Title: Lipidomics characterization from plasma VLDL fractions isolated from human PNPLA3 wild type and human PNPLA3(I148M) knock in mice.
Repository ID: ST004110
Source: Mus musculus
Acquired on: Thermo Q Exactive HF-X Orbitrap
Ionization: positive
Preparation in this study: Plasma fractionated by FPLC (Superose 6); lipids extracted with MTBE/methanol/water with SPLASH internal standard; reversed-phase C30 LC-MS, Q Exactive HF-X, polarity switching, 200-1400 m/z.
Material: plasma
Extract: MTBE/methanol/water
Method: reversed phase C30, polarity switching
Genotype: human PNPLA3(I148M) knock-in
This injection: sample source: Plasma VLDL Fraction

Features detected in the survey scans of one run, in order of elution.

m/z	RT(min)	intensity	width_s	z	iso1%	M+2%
368.2642	1.23	1.7e5	12	-	-	-
309.1306	1.23	1.7e5	15	-	-	-
295.1884	1.23	1.7e5	19	-	-	-
265.2011	1.23	1.7e5	11	-	-	-
294.1909	1.23	1.7e5	10	-	-	-
232.1543	1.23	1.6e5	15	-	-	-
220.1696	1.23	1.5e5	10	-	-	-
311.1831	1.23	1.5e5	22	-	-	-
341.1934	1.23	1.5e5	19	-	-	-
297.2043	1.23	1.5e5	14	-	-	-
314.1808	1.23	1.5e5	10	-	-	-
250.1777	1.24	6.4e5	13	-	-	-
223.1692	1.24	3.5e5	13	-	-	-
244.2270	1.24	3.5e5	12	-	-	-
241.1796	1.24	3.4e5	10	-	-	-
237.1848	1.24	3.2e5	22	-	-	-
285.1671	1.24	3.2e5	15	-	-	-
251.1960	1.24	2.0e5	8	-	-	-
304.2116	1.24	1.8e5	13	-	-	-
318.2273	1.24	1.6e5	16	-	-	-
267.1946	1.24	1.6e5	23	-	-	-
309.2037	1.24	1.5e5	21	-	-	-
292.1753	1.24	1.5e5	11	-	-	-
258.2063	1.26	3.1e5	15	-	-	-
253.1790	1.26	2.0e5	13	-	-	-
263.1617	1.28	2.6e5	12	-	-	-
306.2902	1.28	1.6e5	13	-	-	-
277.1771	1.29	2.2e5	19	-	-	-
310.2353	1.29	1.5e5	10	-	-	-
255.1953	1.31	3.0e5	18	-	-	-
376.2590	1.32	4.3e5	9	1	24	-
283.1667	1.32	3.7e5	10	-	-	-
436.3166	1.32	2.5e5	10	-	-	-
421.3171	1.32	1.7e5	9	-	-	-
295.1534	1.33	6.8e5	8	-	-	-
393.2858	1.33	6.5e5	11	1	23	-
340.2115	1.33	4.7e5	12	1	17	-
312.1800	1.33	3.8e5	12	-	-	-
230.1903	1.33	3.3e5	8	-	-	-
338.2534	1.35	4.0e5	7	-	-	-
277.2009	1.35	2.1e5	6	-	-	-
310.1643	1.35	2.1e5	10	-	-	-
343.2091	1.35	1.9e5	12	-	-	-
255.1564	1.37	6.4e5	11	-	-	-
294.2274	1.37	4.5e5	8	-	-	-
285.2053	1.37	3.1e5	13	-	-	-
302.2326	1.37	2.1e5	17	-	-	-
242.2113	1.37	2.0e5	14	-	-	-
338.1954	1.37	1.6e5	12	-	-	-
321.2269	1.37	1.5e5	8	-	-	-
271.1878	1.38	5.7e5	8	-	-	-
266.2324	1.38	5.1e5	7	-	-	-
225.1959	1.38	2.2e5	9	-	-	-
315.1212	1.40	7.5e5	14	1	21	-
271.1691	1.41	1.6e5	20	-	-	-
353.0782	1.43	1.7e5	8	-	-	-
260.2008	1.46	2.6e5	6	-	-	-
288.2894	1.47	7.1e5	14	1	19	-
313.3210	1.47	2.5e5	11	1	23	-
272.2582	1.49	6.2e5	10	1	20	-
263.2004	1.50	2.1e5	9	-	-	-
298.2375	1.50	2.1e5	8	-	-	-
242.2841	1.52	3.4e5	8	1	19	-
269.2108	1.55	3.9e5	17	1	17	-
286.2375	1.55	2.4e5	38	-	-	-
230.2478	1.56	4.0e5	33	1	19	-
291.1929	1.56	2.4e5	16	-	-	-
293.2093	1.56	1.5e5	32	-	-	-
328.1516	1.58	2.6e5	10	1	30	-
251.2008	1.58	2.4e5	17	-	-	-
304.2996	1.62	6.3e5	13	1	24	-
258.2216	1.62	2.0e5	7	-	-	-
212.1280	1.62	1.9e5	9	-	-	-
289.2371	1.64	3.9e5	7	-	-	-
313.2482	1.64	2.0e5	8	-	-	-
429.4051	1.74	8.8e5	12	1	28	5
431.2175	1.79	3.3e5	11	1	29	-
381.1096	1.79	2.8e5	10	1	22	-
417.4048	1.82	2.1e5	12	1	31	-
232.1120	1.84	5.3e5	8	1	17	-
252.1957	1.84	1.8e5	13	-	-	-
291.2315	1.86	3.8e5	23	1	19	-
309.2420	1.86	1.8e5	13	-	-	-
312.2295	1.87	5.4e5	9	-	-	-
355.2352	1.87	3.1e5	9	1	16	-
211.1096	1.87	2.9e5	9	-	-	-
311.2091	1.87	2.6e5	9	-	-	-
313.1432	1.87	2.1e5	10	-	-	-
326.2687	1.87	1.9e5	12	-	-	-
330.1799	1.87	1.8e5	10	-	-	-
289.1536	1.89	1.8e5	9	-	-	-
455.4206	1.93	7.5e5	12	1	31	-
378.3210	1.95	4.2e5	9	1	22	-
383.2039	1.96	1.7e5	10	-	-	-
399.2505	1.98	6.5e5	11	1	20	-
288.2531	1.98	4.7e5	35	1	18	-
324.2166	1.98	3.0e5	10	1	19	-
302.3051	1.98	2.7e5	68	1	17	-
316.3209	1.98	1.8e5	21	-	-	-
518.3245	1.99	2.3e5	13	1	29	-
